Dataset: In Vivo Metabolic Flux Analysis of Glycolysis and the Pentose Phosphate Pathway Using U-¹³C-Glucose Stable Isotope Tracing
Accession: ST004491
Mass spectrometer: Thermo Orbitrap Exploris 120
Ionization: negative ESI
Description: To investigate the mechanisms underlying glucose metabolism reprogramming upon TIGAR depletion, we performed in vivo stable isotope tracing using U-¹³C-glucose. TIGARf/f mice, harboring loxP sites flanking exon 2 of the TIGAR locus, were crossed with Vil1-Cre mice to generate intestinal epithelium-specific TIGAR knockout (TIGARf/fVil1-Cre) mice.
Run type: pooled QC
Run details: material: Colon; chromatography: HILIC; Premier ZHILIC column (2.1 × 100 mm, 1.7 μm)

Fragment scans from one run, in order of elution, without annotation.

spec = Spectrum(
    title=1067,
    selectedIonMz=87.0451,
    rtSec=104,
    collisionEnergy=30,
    peakList=[(72.6590, 148), (82.3288, 154), (87.0453, 999)]
)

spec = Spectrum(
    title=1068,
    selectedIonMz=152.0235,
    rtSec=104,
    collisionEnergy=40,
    peakList=[(108.0203, 335), (109.0243, 999), (126.0311, 28), (127.0344, 54)]
)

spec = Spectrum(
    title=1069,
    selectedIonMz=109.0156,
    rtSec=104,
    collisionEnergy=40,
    peakList=[(58.1139, 54), (66.0097, 89), (109.0156, 999)]
)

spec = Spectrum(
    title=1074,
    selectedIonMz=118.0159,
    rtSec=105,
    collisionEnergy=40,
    peakList=[(57.0166, 36), (62.0715, 34), (66.0099, 91), (74.0249, 62), (90.0095, 320), (100.9260, 226), (112.1389, 37), (118.0159, 999)]
)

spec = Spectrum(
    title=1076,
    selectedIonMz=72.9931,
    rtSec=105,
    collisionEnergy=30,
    peakList=[(53.5495, 78), (72.9931, 999)]
)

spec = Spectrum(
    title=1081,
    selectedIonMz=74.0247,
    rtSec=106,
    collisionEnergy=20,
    peakList=[(57.4102, 49), (58.2684, 47), (74.0247, 999)]
)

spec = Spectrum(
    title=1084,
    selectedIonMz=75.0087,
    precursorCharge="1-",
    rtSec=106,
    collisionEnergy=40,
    peakList=[(67.5951, 227), (68.3197, 219), (75.0088, 999)]
)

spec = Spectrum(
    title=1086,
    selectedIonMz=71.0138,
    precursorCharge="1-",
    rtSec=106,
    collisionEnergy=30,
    peakList=[(59.7833, 34), (71.0138, 999)]
)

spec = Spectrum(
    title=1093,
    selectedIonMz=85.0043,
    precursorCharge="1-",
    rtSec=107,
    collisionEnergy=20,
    peakList=[(59.2684, 999)]
)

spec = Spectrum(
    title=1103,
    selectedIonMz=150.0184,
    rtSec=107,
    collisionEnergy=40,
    peakList=[(53.9437, 30), (66.0099, 30), (83.9699, 34), (108.0205, 999), (110.8943, 28), (126.0312, 78), (133.0159, 72), (150.0185, 412)]
)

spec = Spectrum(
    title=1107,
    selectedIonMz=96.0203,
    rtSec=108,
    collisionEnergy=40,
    peakList=[(57.8442, 28), (96.0203, 999)]
)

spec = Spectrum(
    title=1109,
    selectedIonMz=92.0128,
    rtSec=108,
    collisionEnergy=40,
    peakList=[(50.7106, 188), (65.0148, 670), (66.0097, 999), (87.5032, 209)]
)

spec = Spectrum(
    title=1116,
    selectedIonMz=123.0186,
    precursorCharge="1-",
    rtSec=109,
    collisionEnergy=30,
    peakList=[(79.9574, 999), (82.2838, 405), (91.8060, 411)]
)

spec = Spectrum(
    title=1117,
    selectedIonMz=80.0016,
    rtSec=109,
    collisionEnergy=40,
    peakList=[(79.5472, 25), (79.9573, 58), (80.0016, 999)]
)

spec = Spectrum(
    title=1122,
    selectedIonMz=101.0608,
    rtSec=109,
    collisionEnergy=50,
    peakList=[(55.0191, 299), (101.0609, 999)]
)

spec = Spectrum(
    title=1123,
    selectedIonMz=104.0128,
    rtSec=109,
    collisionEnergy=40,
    peakList=[(51.1573, 43), (57.6319, 46), (104.0129, 999)]
)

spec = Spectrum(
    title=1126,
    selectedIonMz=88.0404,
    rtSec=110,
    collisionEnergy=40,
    peakList=[(88.0124, 237), (88.0405, 999)]
)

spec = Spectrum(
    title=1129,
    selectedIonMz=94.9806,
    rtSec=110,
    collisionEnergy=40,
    peakList=[(59.0382, 124), (65.9841, 133), (76.9701, 931), (94.9808, 999)]
)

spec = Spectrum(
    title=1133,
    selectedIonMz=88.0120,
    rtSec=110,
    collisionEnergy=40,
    peakList=[(88.0126, 208), (88.0405, 999)]
)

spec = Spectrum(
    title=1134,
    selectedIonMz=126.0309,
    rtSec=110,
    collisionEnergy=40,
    peakList=[(63.9679, 296), (126.0312, 999)]
)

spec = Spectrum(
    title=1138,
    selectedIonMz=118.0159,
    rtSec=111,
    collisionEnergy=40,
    peakList=[(66.0097, 75), (74.0248, 64), (90.0099, 272), (100.9260, 225), (118.0160, 999)]
)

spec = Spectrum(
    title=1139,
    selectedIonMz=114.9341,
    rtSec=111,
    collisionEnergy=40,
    peakList=[(59.0138, 497), (87.0089, 99), (97.9315, 240), (99.9263, 67), (114.9343, 999)]
)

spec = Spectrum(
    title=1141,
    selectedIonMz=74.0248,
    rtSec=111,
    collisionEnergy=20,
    peakList=[(62.3704, 48), (74.0247, 999)]
)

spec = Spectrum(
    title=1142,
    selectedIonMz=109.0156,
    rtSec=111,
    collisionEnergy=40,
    peakList=[(66.0099, 199), (79.2271, 79), (109.0157, 999)]
)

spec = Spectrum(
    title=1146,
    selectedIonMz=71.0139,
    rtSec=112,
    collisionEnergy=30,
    peakList=[(71.0139, 999)]
)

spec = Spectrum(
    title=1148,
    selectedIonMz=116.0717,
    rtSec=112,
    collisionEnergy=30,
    peakList=[(99.9262, 219), (116.0717, 999)]
)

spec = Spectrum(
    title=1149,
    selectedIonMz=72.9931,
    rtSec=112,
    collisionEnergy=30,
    peakList=[(58.9468, 188), (72.9933, 999)]
)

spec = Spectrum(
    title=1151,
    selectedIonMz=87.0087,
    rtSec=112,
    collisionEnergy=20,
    peakList=[(87.0088, 999), (87.0452, 20)]
)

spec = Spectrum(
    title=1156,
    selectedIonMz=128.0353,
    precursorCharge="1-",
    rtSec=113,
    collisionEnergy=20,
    peakList=[(115.9597, 31), (128.0353, 999)]
)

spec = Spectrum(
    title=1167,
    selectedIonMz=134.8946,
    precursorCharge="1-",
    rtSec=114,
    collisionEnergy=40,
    peakList=[(66.0098, 267), (91.0610, 11), (92.0254, 65), (93.0206, 131), (95.9681, 13), (99.9259, 44), (108.0318, 154), (134.8948, 999)]
)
